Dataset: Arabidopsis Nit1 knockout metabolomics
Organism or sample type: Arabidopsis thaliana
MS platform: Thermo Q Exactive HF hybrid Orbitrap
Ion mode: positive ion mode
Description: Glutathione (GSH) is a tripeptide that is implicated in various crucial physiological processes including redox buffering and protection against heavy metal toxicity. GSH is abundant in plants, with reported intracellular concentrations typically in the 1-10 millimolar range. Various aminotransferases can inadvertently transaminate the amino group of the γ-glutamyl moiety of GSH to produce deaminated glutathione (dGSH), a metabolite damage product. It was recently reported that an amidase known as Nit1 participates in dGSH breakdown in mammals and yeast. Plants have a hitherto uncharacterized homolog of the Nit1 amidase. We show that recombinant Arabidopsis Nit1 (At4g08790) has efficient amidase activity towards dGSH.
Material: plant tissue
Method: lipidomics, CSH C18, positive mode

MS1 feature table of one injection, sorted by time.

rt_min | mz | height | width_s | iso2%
9.23 | 654.6196 | 1.9e6 | 5 | -
9.24 | 1182.3269 | 8.6e5 | 4 | -
9.24 | 226.9517 | 8.2e5 | 7 | -
9.25 | 782.7186 | 3.2e6 | 5 | -
9.25 | 1129.4350 | 1.3e6 | 3 | -
9.25 | 282.0840 | 9.1e5 | 3 | -
9.25 | 1179.3284 | 9.0e5 | 4 | -
9.25 | 282.8334 | 6.7e5 | 3 | -
9.25 | 125.5881 | 5.9e6 | 3 | -
9.25 | 125.3660 | 5.3e6 | 3 | -
9.25 | 125.6991 | 3.7e6 | 3 | -
9.25 | 125.4801 | 2.4e6 | 3 | -
9.25 | 125.5911 | 2.3e6 | 3 | -
9.25 | 125.3690 | 2.0e6 | 3 | -
9.25 | 125.8100 | 2.0e6 | 3 | -
9.25 | 282.5737 | 1.8e6 | 3 | -
9.25 | 282.3241 | 1.8e6 | 3 | -
9.25 | 282.0740 | 1.6e6 | 3 | -
9.25 | 282.8235 | 1.2e6 | 4 | -
9.25 | 1129.1710 | 1.2e6 | 3 | -
9.25 | 282.5836 | 1.1e6 | 3 | -
9.25 | 282.3340 | 1.1e6 | 3 | -
9.25 | 1113.2927 | 8.0e5 | 3 | -
9.25 | 1198.3946 | 6.0e5 | 3 | -
9.27 | 1155.3269 | 1.7e6 | 4 | -
9.27 | 829.5662 | 1.3e6 | 5 | -
9.27 | 1115.2915 | 1.1e6 | 3 | -
9.27 | 1181.3285 | 1.0e6 | 4 | -
9.27 | 789.5839 | 5.8e5 | 5 | -
9.29 | 341.3207 | 6.1e5 | 3 | -
9.29 | 395.2951 | 5.5e5 | 3 | -
9.30 | 191.6647 | 4.8e6 | 4 | -
9.30 | 191.9098 | 4.3e6 | 4 | -
9.30 | 151.0756 | 2.8e6 | 4 | -
9.30 | 191.9154 | 2.7e6 | 4 | -
9.30 | 787.5808 | 2.4e6 | 6 | -
9.30 | 679.6190 | 1.3e6 | 3 | -
9.30 | 599.4833 | 1.1e6 | 4 | -
9.30 | 353.2480 | 1.1e6 | 4 | -
9.30 | 489.3729 | 1.0e6 | 2 | -
9.30 | 531.4203 | 9.5e5 | 2 | -
9.30 | 421.3106 | 9.1e5 | 4 | -
9.30 | 793.2607 | 9.0e5 | 4 | -
9.30 | 667.5462 | 8.4e5 | 4 | -
9.30 | 830.5684 | 8.4e5 | 5 | -
9.30 | 741.3709 | 8.1e5 | 3 | -
9.30 | 304.2079 | 7.4e5 | 3 | -
9.30 | 766.2628 | 7.1e5 | 5 | -
9.30 | 217.1953 | 6.6e5 | 3 | -
9.30 | 327.3051 | 6.1e5 | 3 | -
9.30 | 557.4361 | 6.0e5 | 3 | -
9.30 | 461.3420 | 6.0e5 | 2 | -
9.30 | 273.2579 | 5.9e5 | 3 | -
9.30 | 205.1954 | 5.7e5 | 4 | -
9.30 | 463.3576 | 8.5e5 | 3 | -
9.31 | 214.1019 | 1.1e6 | 4 | -
9.32 | 964.8390 | 1.6e6 | 3 | 15
9.32 | 395.3679 | 8.0e5 | 4 | -
9.32 | 794.6811 | 7.4e5 | 6 | -
9.32 | 915.6854 | 5.9e5 | 4 | -
9.32 | 873.6954 | 5.3e6 | 4 | 21
9.32 | 938.8193 | 1.1e6 | 2 | -
9.32 | 744.6646 | 1.0e6 | 3 | -
9.32 | 787.7528 | 7.6e5 | 4 | -
9.32 | 793.6618 | 6.2e5 | 5 | -
9.32 | 410.3867 | 6.1e5 | 4 | -
9.34 | 706.6512 | 4.3e6 | 6 | 11
9.34 | 786.7493 | 1.2e6 | 4 | -
9.34 | 543.4932 | 7.6e5 | 4 | -
9.34 | 863.6920 | 7.5e5 | 2 | -
9.35 | 880.7196 | 2.5e6 | 4 | 27
9.35 | 656.5984 | 1.2e6 | 3 | -
9.35 | 885.6747 | 6.0e5 | 4 | 27
9.39 | 920.7721 | 1.5e6 | 4 | -
9.39 | 999.8155 | 9.1e5 | 4 | 25
9.39 | 925.7270 | 7.1e5 | 4 | 28
9.39 | 994.8603 | 1.0e6 | 4 | 27
9.41 | 942.8140 | 5.5e5 | 4 | 40
9.42 | 324.2174 | 1.7e6 | 32 | -
9.42 | 645.6023 | 9.3e5 | 5 | -
9.43 | 214.1021 | 1.2e6 | 11 | -
9.44 | 644.5989 | 1.8e6 | 5 | -
9.47 | 413.2669 | 2.8e6 | 10 | -
9.47 | 856.7404 | 7.0e5 | 5 | -
9.47 | 216.9231 | 6.9e5 | 36 | -
9.47 | 350.2548 | 6.5e5 | 148 | -
9.47 | 694.6506 | 5.9e5 | 4 | -
9.47 | 160.0760 | 3.0e6 | 4 | -
9.51 | 995.8636 | 7.0e5 | 5 | -
9.52 | 1024.8705 | 6.4e5 | 4 | 23
9.54 | 727.6741 | 5.3e6 | 4 | 14
9.54 | 704.7082 | 2.8e6 | 4 | 18
9.54 | 483.4930 | 5.7e5 | 3 | -
9.55 | 896.7888 | 1.4e6 | 4 | 27
9.55 | 387.3994 | 6.3e5 | 4 | -
9.55 | 743.6484 | 5.6e5 | 4 | -
9.57 | 1022.8032 | 2.1e6 | 4 | -
9.57 | 1068.3507 | 1.6e6 | 4 | 95
9.57 | 981.8072 | 1.2e6 | 3 | 30
9.57 | 279.1528 | 1.1e6 | 4 | -
9.57 | 670.6142 | 7.6e5 | 4 | -
9.57 | 969.8037 | 6.4e5 | 10 | -
9.57 | 1086.9229 | 5.8e5 | 4 | 33
9.58 | 749.6242 | 8.3e5 | 4 | 20
9.58 | 369.3522 | 7.9e5 | 4 | -
9.58 | 780.6666 | 1.0e6 | 3 | 19
9.58 | 214.0742 | 6.2e5 | 36 | -
9.59 | 1021.8001 | 3.0e6 | 4 | -
9.59 | 1023.8068 | 7.3e5 | 4 | -
9.60 | 676.6042 | 2.5e6 | 4 | 13
9.60 | 772.6980 | 1.9e6 | 4 | -
9.60 | 381.3520 | 1.5e6 | 3 | -
9.60 | 477.4462 | 1.5e6 | 3 | -
9.60 | 681.5596 | 1.4e6 | 6 | 13
9.60 | 682.6516 | 1.1e6 | 3 | -
9.60 | 844.7404 | 6.1e5 | 7 | -
9.60 | 970.8072 | 5.7e5 | 11 | -
9.61 | 133.5902 | 8.4e5 | 4 | -
9.62 | 214.1021 | 1.5e6 | 7 | -
9.63 | 133.7013 | 6.1e5 | 4 | -
9.65 | 812.6389 | 1.3e6 | 3 | 18
9.65 | 795.6119 | 1.2e6 | 4 | 24
9.65 | 896.6758 | 7.1e5 | 4 | 28
9.65 | 414.2703 | 5.8e5 | 16 | -
9.65 | 817.5941 | 5.6e5 | 3 | -
9.66 | 209.0811 | 1.6e6 | 2 | -
9.66 | 658.6143 | 1.1e6 | 4 | -
9.66 | 1036.8707 | 6.5e5 | 11 | 40
9.67 | 141.0006 | 4.3e6 | 35 | -
9.69 | 611.5563 | 6.2e5 | 8 | -
9.69 | 901.7269 | 5.8e6 | 6 | 21
9.69 | 773.7011 | 1.1e6 | 3 | -
9.69 | 214.1007 | 1.0e6 | 4 | -
9.69 | 279.1528 | 9.6e5 | 4 | -
9.69 | 891.6855 | 7.2e5 | 4 | 24
9.70 | 994.8599 | 2.8e6 | 6 | 29
9.70 | 940.8348 | 7.3e5 | 3 | 31
9.70 | 966.8535 | 7.0e5 | 5 | -
9.70 | 965.8527 | 6.2e5 | 6 | -
9.73 | 964.8496 | 7.7e5 | 5 | -
9.73 | 679.6191 | 1.6e6 | 14 | -
9.73 | 999.8156 | 1.4e6 | 7 | 36
9.73 | 704.6352 | 5.8e5 | 4 | -
9.74 | 1008.8769 | 7.1e5 | 6 | 34
9.75 | 150.0269 | 3.3e6 | 7 | -
9.76 | 367.3365 | 5.7e5 | 4 | -
9.76 | 214.0804 | 1.6e6 | 32 | -
9.76 | 214.1014 | 1.2e6 | 7 | -
9.77 | 214.1057 | 7.2e5 | 29 | -
9.79 | 928.7460 | 2.3e6 | 4 | -
9.81 | 708.6667 | 8.6e5 | 5 | 17
9.82 | 927.7429 | 4.0e6 | 4 | -
9.82 | 682.6512 | 4.2e6 | 7 | 13
9.82 | 966.8270 | 1.2e6 | 4 | 27
9.82 | 929.7489 | 8.7e5 | 4 | -
9.83 | 676.6038 | 1.1e6 | 4 | 7
9.83 | 859.7593 | 8.9e5 | 4 | -
9.83 | 381.3521 | 5.5e5 | 5 | -
9.85 | 817.7597 | 2.8e6 | 4 | 18
9.85 | 858.7556 | 2.3e6 | 4 | -
9.85 | 857.7522 | 2.2e6 | 4 | -
9.85 | 673.5932 | 1.5e6 | 5 | -
9.85 | 834.7868 | 9.0e5 | 4 | 30
9.85 | 1022.8917 | 5.6e5 | 8 | 30
9.88 | 687.6072 | 1.1e6 | 7 | 16
9.88 | 214.1057 | 6.0e5 | 7 | -
9.89 | 812.7293 | 4.1e6 | 4 | 20
9.89 | 545.5091 | 1.8e6 | 4 | 10
9.89 | 817.6854 | 9.8e5 | 3 | 15
9.89 | 160.0759 | 7.4e5 | 3 | -
9.89 | 711.5494 | 5.6e5 | 5 | -
9.89 | 992.8788 | 5.5e5 | 8 | -
9.89 | 297.2581 | 1.9e6 | 4 | -
9.91 | 131.1631 | 1.9e6 | 2 | -
9.91 | 424.7941 | 6.4e5 | 5 | -
9.91 | 369.3521 | 1.1e6 | 4 | -
9.92 | 1143.3703 | 2.0e6 | 3 | 65
9.92 | 1142.3696 | 1.7e6 | 3 | -
9.92 | 257.2267 | 8.8e5 | 5 | -
9.93 | 664.6039 | 1.6e6 | 3 | 13
9.93 | 217.1952 | 1.1e6 | 2 | -
9.93 | 725.5646 | 9.2e5 | 5 | -
9.93 | 271.2425 | 7.1e5 | 5 | -
9.93 | 299.2738 | 6.3e5 | 4 | -
9.93 | 1016.8454 | 5.9e5 | 2 | 68
9.93 | 203.1797 | 2.4e6 | 4 | -
9.93 | 191.1796 | 1.5e6 | 4 | -
9.93 | 205.1954 | 8.4e5 | 4 | -
9.93 | 722.6826 | 7.9e5 | 6 | -
9.93 | 327.3051 | 6.6e5 | 8 | -
9.93 | 231.2109 | 6.0e5 | 2 | -
9.93 | 163.1483 | 5.6e5 | 2 | -
9.94 | 131.1629 | 2.3e6 | 2 | -
9.98 | 672.6300 | 1.8e6 | 5 | 13
9.99 | 477.4463 | 1.0e6 | 5 | -
10.01 | 226.9516 | 7.8e5 | 11 | -
10.02 | 545.5090 | 4.0e6 | 3 | 9
10.02 | 150.0269 | 3.5e6 | 12 | -
10.02 | 413.2667 | 2.3e6 | 6 | -
10.02 | 817.6845 | 9.9e5 | 2 | 15
